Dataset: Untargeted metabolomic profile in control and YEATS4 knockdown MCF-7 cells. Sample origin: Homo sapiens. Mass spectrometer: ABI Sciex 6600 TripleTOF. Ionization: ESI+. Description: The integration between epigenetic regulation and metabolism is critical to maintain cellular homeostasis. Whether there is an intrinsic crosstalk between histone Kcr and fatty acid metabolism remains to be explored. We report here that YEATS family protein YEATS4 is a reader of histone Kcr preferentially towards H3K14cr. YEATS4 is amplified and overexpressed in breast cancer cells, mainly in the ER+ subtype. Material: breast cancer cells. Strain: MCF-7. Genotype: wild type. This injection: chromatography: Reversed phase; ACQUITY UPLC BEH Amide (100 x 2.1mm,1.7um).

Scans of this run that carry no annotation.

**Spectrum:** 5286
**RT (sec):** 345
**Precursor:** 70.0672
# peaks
40.0535=50.0,
40.9794=42.8,
43.0433=42.8,
45.9176=42.8,
47.0241=42.8,
47.6788=50.0,
47.9451=42.8,
48.0727=42.8,
49.7623=50.0,
49.9647=42.8,
51.0363=42.8,
52.5269=50.0,
53.0446=50.0,
53.3213=50.0,
53.9729=50.0,
62.6432=100.0,
68.0671=50.0,
70.0701=50.0

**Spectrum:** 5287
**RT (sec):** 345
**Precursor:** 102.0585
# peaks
40.0233=3.8,
41.0406=13.2,
41.9231=3.8,
42.0342=22.8,
43.0572=8.8,
44.0514=4.4,
44.9985=3.8,
46.0282=8.8,
46.9028=3.8,
48.9615=3.8,
56.0502=68.1,
57.0362=4.4,
57.8938=4.4,
58.0661=100.0,
59.0739=22.0,
61.0517=4.4,
74.0326=4.4,
77.8981=4.4

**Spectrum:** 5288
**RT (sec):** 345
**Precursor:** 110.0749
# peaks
41.9103=13.9,
42.0360=13.9,
43.0359=13.9,
49.9290=13.9,
54.9728=16.2,
56.0502=100.0,
59.9596=16.2,
65.0348=16.2,
66.0337=48.7,
67.8863=16.2,
69.0539=16.2,
79.0297=16.2,
81.0451=16.2,
82.0540=64.8,
83.0615=64.8,
91.9065=16.2,
93.0499=32.4,
110.0730=16.2

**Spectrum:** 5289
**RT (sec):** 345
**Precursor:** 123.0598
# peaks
40.0215=4.4,
41.0271=11.1,
42.0351=100.0,
53.0395=11.1,
78.0346=17.8,
79.0434=6.6,
80.0512=77.5,
82.0553=4.4,
106.0309=4.4,
123.0561=17.0

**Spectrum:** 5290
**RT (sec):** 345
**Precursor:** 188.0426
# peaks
56.0513=10.3,
56.9831=10.3,
58.0661=20.7,
59.0047=10.3,
60.0609=20.7,
72.0807=100.0,
76.0964=10.3,
80.0487=20.7,
84.0494=20.7,
86.0974=10.3,
86.9485=10.3,
96.0410=10.3,
97.0159=20.7,
99.0306=10.3,
100.0795=51.7,
104.0003=10.3,
112.1141=20.7,
114.0975=20.7

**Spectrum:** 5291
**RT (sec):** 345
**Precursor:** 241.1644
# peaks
58.0672=26.2,
70.0654=6.7,
71.9555=6.7,
84.0829=23.2,
86.0987=11.2,
98.9761=74.9,
104.1107=35.3,
125.0047=4.5,
128.1097=14.3,
137.0078=4.5,
166.0699=20.7,
168.1063=4.5,
184.0829=4.5,
196.1005=12.4,
196.9733=4.5,
213.1670=6.7,
223.9892=6.7,
241.1624=100.0

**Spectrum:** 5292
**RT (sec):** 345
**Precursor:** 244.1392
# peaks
70.0666=100.0,
84.0468=9.6,
130.0529=17.6,
147.0828=8.1

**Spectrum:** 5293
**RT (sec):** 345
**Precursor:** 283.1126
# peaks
54.0256=12.6,
55.0551=12.6,
68.0497=25.1,
70.0654=100.0,
73.0973=12.6,
81.0514=12.6,
84.0468=12.6,
95.0657=12.6,
119.8455=12.6,
122.0852=12.6,
123.0577=12.6,
130.0529=25.1,
135.1112=12.6,
139.1000=25.1,
144.0511=37.7,
155.0450=50.3,
212.0748=25.1,
283.1095=25.1

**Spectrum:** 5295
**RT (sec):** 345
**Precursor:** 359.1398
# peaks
45.9405=3.8,
60.0413=3.8,
72.0819=7.6,
81.0489=7.6,
84.0778=3.8,
120.0041=7.6,
128.9558=100.0,
196.0513=7.6,
209.0688=15.3,
212.9742=7.6,
222.0877=7.6,
234.9717=7.6,
239.1087=7.6,
257.0915=7.6,
261.1272=7.6,
313.1159=7.6,
341.1254=7.6,
359.1348=71.4

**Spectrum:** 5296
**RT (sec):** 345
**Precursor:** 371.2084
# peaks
70.0654=57.4,
74.0665=6.3,
84.0468=6.3,
111.0468=6.3,
113.0730=6.3,
114.0630=6.3,
116.0725=43.2,
127.0985=6.3,
128.9606=9.4,
129.0611=9.4,
155.0853=100.0,
159.0800=9.4,
199.1113=32.4,
206.0581=9.4,
210.1268=15.6,
212.1137=9.4,
228.1434=9.4,
256.1279=34.6

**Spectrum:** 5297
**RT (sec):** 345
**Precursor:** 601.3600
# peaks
70.0678=6.5,
74.0629=6.5,
98.0624=6.5,
102.8612=6.5,
107.8578=6.5,
126.0612=6.5,
141.8885=6.5,
155.0923=6.5,
157.8964=6.5,
177.8462=6.5,
199.1033=6.5,
213.1363=13.1,
256.1347=13.1,
280.8510=13.1,
310.1859=26.1,
407.2490=100.0,
445.3857=13.1,
504.2998=19.6

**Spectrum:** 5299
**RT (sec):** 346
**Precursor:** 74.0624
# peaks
41.9085=21.4,
42.0351=50.0,
43.0065=25.0,
44.0552=25.0,
45.0353=25.0,
46.0578=21.4,
47.4366=25.0,
47.9208=21.4,
49.0107=21.4,
49.9906=21.4,
56.0524=100.0,
57.0330=50.0,
58.0308=25.0,
59.0404=50.0,
59.9869=25.0,
62.7813=50.0,
64.2079=25.0,
65.2708=50.0

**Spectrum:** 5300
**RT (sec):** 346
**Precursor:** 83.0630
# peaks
42.0351=100.0,
43.0470=4.8,
56.0503=27.2,
66.0315=4.8,
83.0641=11.9

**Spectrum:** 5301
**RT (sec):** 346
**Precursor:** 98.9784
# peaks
40.9200=17.1,
41.0289=20.0,
42.0351=60.0,
43.0185=40.0,
45.0391=17.1,
46.0168=17.1,
48.9389=17.1,
50.0433=17.1,
54.0328=20.0,
54.9864=100.0,
56.9651=40.0,
62.9662=20.0,
71.9531=60.0,
80.9768=20.0,
82.0681=60.0,
83.0193=20.0,
85.0367=20.0,
98.9789=40.0

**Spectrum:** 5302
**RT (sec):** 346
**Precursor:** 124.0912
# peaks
42.0351=100.0,
56.0513=4.7,
81.0464=4.7,
83.0629=3.8

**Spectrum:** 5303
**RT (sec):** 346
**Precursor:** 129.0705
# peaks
56.0513=20.9,
66.0338=7.3,
83.0629=100.0

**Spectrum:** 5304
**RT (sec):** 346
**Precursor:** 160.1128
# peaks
41.0397=4.3,
44.0524=8.5,
55.0552=44.1,
56.0503=64.3,
59.0501=12.8,
60.0555=17.1,
61.9754=8.5,
62.9830=17.1,
67.0426=8.5,
68.0521=8.5,
70.0655=8.5,
72.0819=21.4,
82.0668=17.1,
83.0629=100.0,
86.0062=8.5,
100.0809=99.0,
101.0675=17.1,
114.0420=27.6

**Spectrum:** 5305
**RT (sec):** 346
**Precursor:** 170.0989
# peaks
56.0492=8.6,
68.0521=6.2,
81.0464=9.5,
83.0629=52.8,
96.0714=24.0,
97.0782=12.3,
109.0786=13.7,
124.0920=100.0

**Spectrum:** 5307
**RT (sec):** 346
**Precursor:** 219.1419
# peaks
56.0513=3.1,
67.0564=3.1,
70.0666=4.1,
84.0830=100.0,
98.9761=3.1,
113.0731=3.1,
129.1043=11.0,
130.0915=6.2,
147.1153=3.1

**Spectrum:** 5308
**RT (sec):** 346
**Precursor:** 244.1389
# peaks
70.0666=100.0,
84.0456=5.0,
130.0546=19.3,
147.0812=9.1

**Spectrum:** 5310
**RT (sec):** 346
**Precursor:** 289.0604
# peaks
44.0440=12.5,
58.9951=25.1,
60.0598=12.5,
70.0666=25.1,
71.0630=12.5,
71.9388=12.5,
74.0230=12.5,
100.0261=25.1,
112.0264=50.1,
114.0570=37.6,
116.0211=25.1,
140.0198=50.1,
144.9314=25.1,
146.0281=25.1,
158.0325=50.1,
186.0254=100.0,
215.0715=25.1,
243.0518=91.1

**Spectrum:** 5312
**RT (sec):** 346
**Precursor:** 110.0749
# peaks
41.0424=21.4,
42.0360=25.0,
43.0184=21.4,
48.9890=21.4,
50.8969=21.4,
52.9137=21.4,
53.0804=25.0,
54.0369=21.4,
54.9551=25.0,
55.8925=21.4,
56.0513=100.0,
56.8994=21.4,
59.9705=21.4,
65.0269=25.0,
66.0349=50.0,
81.0438=50.0,
82.0578=50.0,
83.0628=75.0

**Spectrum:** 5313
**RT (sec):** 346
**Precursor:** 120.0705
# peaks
46.0301=3.8,
56.0513=100.0,
57.0351=12.6,
58.0661=8.3,
59.0739=6.0,
74.0629=18.9,
102.0929=6.6

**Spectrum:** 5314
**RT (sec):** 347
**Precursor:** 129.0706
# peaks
56.0513=25.8,
66.0349=6.7,
83.0628=100.0

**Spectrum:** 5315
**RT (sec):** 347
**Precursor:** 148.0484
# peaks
44.9806=3.9,
46.9962=21.3,
74.0085=100.0,
83.0628=3.3,
88.0224=6.6,
102.0049=6.2,
120.0148=3.3

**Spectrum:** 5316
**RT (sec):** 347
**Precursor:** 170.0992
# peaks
56.0513=7.3,
68.0509=6.9,
81.0476=8.7,
83.0628=48.4,
95.0616=3.5,
96.0700=24.2,
97.0782=12.4,
107.0624=3.1,
109.0785=13.4,
124.0919=100.0,
125.0738=3.8

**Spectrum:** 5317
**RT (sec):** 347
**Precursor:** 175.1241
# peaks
60.0576=7.8,
70.0666=100.0,
83.0615=3.5,
124.0903=7.2

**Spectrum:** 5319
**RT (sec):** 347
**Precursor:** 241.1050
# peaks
58.0661=13.7,
60.0827=7.5,
70.0654=9.3,
71.0748=7.5,
80.9743=5.6,
84.0816=9.3,
86.0974=60.0,
98.9761=71.6,
104.1107=100.0,
125.0015=7.5,
128.1082=15.8,
137.0013=15.3,
164.9977=9.3,
166.0645=60.6,
184.0772=21.0,
196.1025=9.3,
196.9773=5.6,
224.0818=7.5

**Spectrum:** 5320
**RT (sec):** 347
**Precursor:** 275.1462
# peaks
58.0661=3.6,
83.0628=12.9,
84.0455=100.0,
86.0987=3.6,
98.9817=3.6,
101.0731=3.6,
104.1093=3.6,
128.0843=3.6,
128.9574=40.5,
129.0691=13.2,
130.0529=23.7,
147.0862=5.3,
155.0276=3.6,
166.0717=3.6,
167.0966=3.6,
240.1050=8.9,
241.1689=7.1,
257.1411=7.1

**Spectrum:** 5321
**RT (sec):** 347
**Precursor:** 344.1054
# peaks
70.0666=6.5,
84.0494=4.3,
98.9900=10.8,
101.0773=2.2,
116.0725=4.3,
122.0759=2.2,
165.0771=6.5,
197.0503=10.8,
217.9789=6.5,
225.0801=10.8,
241.0707=8.6,
269.0693=23.7,
280.0885=8.6,
298.0937=6.5,
326.0895=36.5,
327.0952=6.5,
330.9445=4.3,
344.1066=100.0

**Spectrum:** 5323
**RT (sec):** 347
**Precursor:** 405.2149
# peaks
86.1001=16.1,
101.0788=6.8,
134.0466=4.5,
142.1263=6.8,
143.1249=4.5,
171.1190=6.8,
187.1483=100.0,
191.0792=6.8,
203.0611=6.8,
204.0055=4.5,
215.1455=11.3,
304.1612=4.5,
365.1227=9.0

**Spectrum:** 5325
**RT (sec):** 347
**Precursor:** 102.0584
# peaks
41.0397=36.5,
42.0323=9.1,
43.0562=18.2,
46.0310=9.1,
46.9413=7.8,
52.0503=7.8,
54.0008=7.8,
55.0656=7.8,
56.0523=90.7,
57.8981=7.8,
58.0661=100.0,
59.0706=9.1,
59.9673=7.8,
61.0583=7.8,
63.9716=7.8,
66.0954=7.8,
66.9425=7.8,
73.9915=9.1

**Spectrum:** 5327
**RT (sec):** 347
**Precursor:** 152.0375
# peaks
42.0178=16.5,
48.9910=16.5,
54.0359=16.5,
56.0502=66.2,
68.0509=16.5,
69.0410=16.5,
79.0509=16.5,
82.0451=16.5,
84.0494=100.0,
85.0353=16.5,
90.9363=33.1,
92.0534=16.5,
104.0634=16.5,
106.0758=33.1,
107.0769=66.2,
108.0856=16.5,
110.9535=14.2,
134.0628=16.5

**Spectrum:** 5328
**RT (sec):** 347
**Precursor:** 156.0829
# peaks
56.0513=10.0,
69.0352=5.0,
70.0654=7.5,
81.0463=15.8,
82.0540=15.4,
83.0615=51.9,
93.0485=28.7,
95.0629=7.2,
96.0576=10.9,
110.0730=100.0,
138.0924=5.1

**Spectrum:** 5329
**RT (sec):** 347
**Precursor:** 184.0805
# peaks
45.0334=11.1,
56.0502=3.1,
60.0816=18.2,
71.0724=22.0,
80.9780=3.1,
82.9988=4.1,
86.0987=100.0,
93.0471=3.1,
98.9858=49.6,
104.1064=5.2,
110.0759=4.1,
111.0083=4.1,
125.0031=84.0,
166.0735=3.1

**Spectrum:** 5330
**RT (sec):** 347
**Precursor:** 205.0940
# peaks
58.9788=33.3,
60.0674=33.3,
70.0666=66.7,
74.0895=33.3,
82.0718=33.3,
83.0026=66.7,
84.0829=66.7,
85.0353=33.3,
86.0974=100.0,
98.9872=100.0,
100.0809=66.7,
100.8796=33.3,
104.1064=33.3,
106.0324=66.7,
115.0949=66.7,
116.0740=33.3,
118.0675=33.3,
125.0078=100.0

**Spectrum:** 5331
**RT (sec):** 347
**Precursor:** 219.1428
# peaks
56.0513=3.7,
84.0829=100.0,
129.1074=6.7,
130.0914=9.4

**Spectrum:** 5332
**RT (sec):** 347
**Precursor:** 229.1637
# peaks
58.0661=13.2,
60.0805=16.3,
70.0666=85.2,
84.0803=4.1,
96.0824=3.1,
114.0585=12.1,
116.0740=5.1,
124.0762=7.5,
142.0911=100.0,
229.1614=61.2

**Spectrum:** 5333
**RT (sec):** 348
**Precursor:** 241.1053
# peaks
54.9884=4.0,
58.0661=24.4,
60.0805=6.0,
70.0631=10.1,
84.0829=12.8,
86.0974=23.6,
96.0452=4.0,
98.9774=100.0,
104.1093=71.5,
114.0570=8.0,
128.1066=8.0,
137.0062=6.0,
142.0911=10.1,
166.0663=37.3,
184.0791=10.1,
196.1045=17.4,
223.9829=6.0,
229.1571=11.0

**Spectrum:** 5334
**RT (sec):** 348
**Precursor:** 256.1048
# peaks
45.0372=6.5,
60.0816=13.1,
68.0509=6.5,
71.0760=6.5,
75.9175=6.5,
83.0513=13.1,
84.0829=6.5,
86.0961=100.0,
97.0740=6.5,
98.9802=26.2,
104.1093=43.5,
123.0514=13.1,
124.0574=19.6,
125.0000=66.1,
166.0645=72.4,
184.0791=26.2,
210.0942=13.1,
241.1645=26.2

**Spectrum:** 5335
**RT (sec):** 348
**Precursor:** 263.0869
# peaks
65.9629=7.5,
71.0736=15.0,
83.0884=7.5,
86.1066=15.0,
100.0373=7.5,
102.0574=7.5,
104.9944=15.0,
110.0730=7.5,
115.9953=7.5,
117.0694=7.5,
125.0047=15.0,
133.1191=7.5,
142.0459=7.5,
145.1073=7.5,
154.8211=7.5,
166.0572=7.5,
204.0075=100.0,
263.0908=22.5

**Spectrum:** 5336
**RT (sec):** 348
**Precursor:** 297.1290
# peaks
60.0446=25.0,
88.0435=25.0,
91.9375=25.0,
100.0218=25.0,
119.0453=25.0,
120.1257=25.0,
123.0576=50.0,
128.9590=50.0,
130.1507=25.0,
136.0783=100.0,
140.0763=50.0,
150.0307=25.0,
151.0567=50.0,
152.0324=50.0,
169.0661=75.0,
171.0032=25.0,
280.1049=50.0,
281.0536=50.0

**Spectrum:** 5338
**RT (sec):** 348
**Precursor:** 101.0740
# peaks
41.0433=8.3,
56.0524=100.0,
65.9322=5.6,
84.0495=17.3

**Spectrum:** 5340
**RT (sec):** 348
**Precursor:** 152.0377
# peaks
41.0379=4.2,
44.0160=4.2,
56.0513=32.0,
84.0456=100.0,
85.0328=4.2,
107.0770=6.3

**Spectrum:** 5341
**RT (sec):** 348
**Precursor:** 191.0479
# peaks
41.0388=12.2,
44.0496=18.2,
45.0306=6.1,
56.0513=6.1,
62.0629=24.3,
62.9807=43.6,
70.0313=6.1,
71.9806=12.2,
84.0469=100.0,
85.0315=12.2,
96.0618=6.1,
100.0472=12.2,
106.0657=6.1,
107.8973=12.2,
128.0732=18.2,
130.0546=12.2,
148.1107=18.2,
173.0363=12.2

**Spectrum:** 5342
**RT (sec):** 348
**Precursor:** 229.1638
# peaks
58.0661=15.4,
60.0827=14.8,
68.0509=6.4,
70.0666=100.0,
114.0570=12.7,
124.0779=12.7,
142.0912=89.3,
170.0838=4.8

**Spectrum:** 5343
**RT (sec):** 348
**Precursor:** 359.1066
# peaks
191.0463=100.0

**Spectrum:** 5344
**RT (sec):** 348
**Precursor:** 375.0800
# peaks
191.0463=100.0,
207.0196=94.4

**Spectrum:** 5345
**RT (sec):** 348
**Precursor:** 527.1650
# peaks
191.0463=73.0,
359.1030=100.0,
381.0893=10.6,
527.1663=17.2

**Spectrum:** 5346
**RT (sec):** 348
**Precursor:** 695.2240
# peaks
191.0463=10.1,
359.1083=28.3,
381.0920=4.6,
527.1631=100.0,
549.1323=9.2,
695.2191=15.1

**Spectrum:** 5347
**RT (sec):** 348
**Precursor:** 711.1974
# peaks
191.0502=3.2,
207.0216=7.9,
359.1003=29.9,
375.0802=17.8,
381.0893=3.2,
391.0465=3.2,
397.0753=3.2,
527.1599=100.0,
528.1735=3.2,
543.1385=62.9,
549.1455=7.9,
559.0833=3.2,
565.1174=15.7,
695.2153=14.3,
711.1954=25.5

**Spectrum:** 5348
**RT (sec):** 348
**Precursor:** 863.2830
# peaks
359.1030=4.9,
527.1663=68.0,
543.1287=2.9,
549.1356=2.2,
695.2191=31.2,
696.2236=2.4,
717.1972=22.3,
863.2826=100.0

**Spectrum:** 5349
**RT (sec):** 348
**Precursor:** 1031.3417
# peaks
236.9579=0.5,
359.1030=0.8,
496.7198=0.5,
527.1631=5.2,
549.1488=1.0,
695.2116=12.4,
696.2607=0.5,
717.2084=2.5,
739.1658=0.5,
863.2702=15.1,
864.2945=0.5,
885.2685=11.1,
958.1937=0.5,
1028.0978=0.5,
1031.3358=100.0

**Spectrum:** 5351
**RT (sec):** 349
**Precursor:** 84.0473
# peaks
41.0415=19.0,
42.0351=13.4,
43.0166=3.2,
44.0151=6.4,
55.0198=10.2,
56.0503=100.0,
66.0350=3.2,
84.0469=25.7

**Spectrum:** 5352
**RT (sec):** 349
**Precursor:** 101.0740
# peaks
41.0388=36.4,
43.0415=3.5,
56.0513=100.0,
66.0338=3.5,
84.0469=26.6,
86.0884=3.5

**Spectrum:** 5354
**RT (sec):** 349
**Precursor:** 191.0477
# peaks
56.0513=15.3,
84.0482=100.0

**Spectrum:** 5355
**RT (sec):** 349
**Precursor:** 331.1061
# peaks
70.0655=3.5,
124.0075=44.8,
139.0222=6.7,
141.0362=17.3,
142.0259=3.5,
185.0301=100.0,
203.0434=5.8,
313.0889=12.7,
314.0769=3.5

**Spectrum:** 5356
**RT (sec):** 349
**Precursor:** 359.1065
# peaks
173.0365=4.8,
191.0464=100.0

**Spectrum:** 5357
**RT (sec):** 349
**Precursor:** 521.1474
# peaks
191.0484=83.7,
207.0217=5.9,
353.0832=100.0,
357.0608=5.9,
375.0723=42.5,
519.1018=4.4,
521.1434=75.0

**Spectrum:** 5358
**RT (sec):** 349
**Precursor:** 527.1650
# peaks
191.0484=75.5,
359.1059=100.0,
381.0895=15.3,
527.1634=22.7

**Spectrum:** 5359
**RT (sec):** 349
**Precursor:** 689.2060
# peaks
191.0484=30.4,
353.0912=4.3,
359.1086=39.8,
375.0831=4.3,
381.0813=6.3,
505.1624=4.3,
521.1467=93.6,
525.1100=9.8,
527.1505=14.7,
543.1290=89.9,
689.1999=100.0

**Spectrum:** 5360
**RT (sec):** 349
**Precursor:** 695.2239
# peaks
191.0445=4.0,
359.1059=17.6,
381.0840=3.5,
527.1666=100.0,
549.1458=15.6,
689.2109=3.3,
695.2194=18.0

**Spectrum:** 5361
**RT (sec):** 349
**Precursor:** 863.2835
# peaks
191.0503=2.3,
359.1086=3.1,
527.1569=67.6,
549.1425=6.0,
695.2231=31.8,
717.2051=23.7,
863.2789=100.0

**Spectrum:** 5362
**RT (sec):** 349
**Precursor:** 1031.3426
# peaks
359.1032=1.6,
527.1666=11.5,
549.1524=1.6,
695.2231=24.5,
696.2129=1.1,
717.2089=6.2,
739.1968=1.1,
863.2913=18.7,
864.2867=1.6,
885.2648=15.2,
1028.1525=1.6,
1031.3409=100.0

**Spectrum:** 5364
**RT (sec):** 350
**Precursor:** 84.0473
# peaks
40.0207=3.1,
41.0415=41.7,
42.0351=29.2,
43.0194=6.2,
44.0151=6.2,
55.0198=7.8,
56.0513=100.0,
84.0469=62.4

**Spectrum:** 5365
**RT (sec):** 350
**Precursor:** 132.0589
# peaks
41.0397=35.9,
43.0305=17.2,
44.0505=64.8,
45.0080=4.3,
46.0158=4.3,
56.0513=41.2,
57.0564=4.3,
58.0683=17.2,
62.9295=12.9,
68.0509=100.0,
69.0715=12.9,
70.8997=4.3,
74.9400=4.3,
84.0469=44.4,
85.0510=8.6,
86.0636=47.5,
97.0173=8.6,
132.0593=8.6

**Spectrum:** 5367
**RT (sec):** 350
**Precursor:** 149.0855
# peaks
56.0503=12.2,
84.0469=100.0,
86.0519=6.0

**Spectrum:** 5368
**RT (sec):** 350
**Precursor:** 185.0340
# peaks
40.9704=20.0,
49.9121=40.0,
56.0524=20.0,
56.9641=40.0,
58.9627=20.0,
67.9826=60.0,
69.0773=20.0,
72.0760=60.0,
75.0069=20.0,
80.9668=40.0,
84.0431=100.0,
86.0493=100.0,
87.0980=40.0,
96.0177=60.0,
97.9957=40.0,
109.9905=40.0,
124.0075=100.0,
125.0048=40.0

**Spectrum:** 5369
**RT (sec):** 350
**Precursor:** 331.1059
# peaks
70.0667=4.4,
124.0091=50.8,
139.0189=4.4,
141.0362=10.3,
185.0282=100.0,
203.0414=3.5,
242.0539=6.1,
313.0964=13.2

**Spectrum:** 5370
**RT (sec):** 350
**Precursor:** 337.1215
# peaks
173.0346=5.3,
191.0484=100.0

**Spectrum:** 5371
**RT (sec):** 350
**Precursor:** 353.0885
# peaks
119.9980=4.6,
146.9841=4.6,
173.0346=6.9,
189.9815=4.6,
191.0464=71.6,
207.0136=82.4,
225.0213=11.6,
264.0379=4.6,
282.0444=17.2,
305.9706=4.6,
317.0728=6.9,
318.0445=4.6,
335.0739=40.1,
336.0573=11.6,
337.1093=9.3,
353.0912=100.0

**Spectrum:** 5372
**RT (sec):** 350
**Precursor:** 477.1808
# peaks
185.0282=21.1,
313.0939=17.7,
314.0719=20.8,
331.1034=100.0

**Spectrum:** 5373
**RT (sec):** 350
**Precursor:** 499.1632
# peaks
331.1060=6.6,
353.0859=100.0

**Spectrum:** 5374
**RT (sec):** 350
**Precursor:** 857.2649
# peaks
353.0832=19.2,
521.1627=4.5,
527.1537=5.1,
543.1389=3.6,
673.2222=5.6,
689.1999=50.2,
695.2269=2.7,
711.1846=67.2,
857.2567=100.0
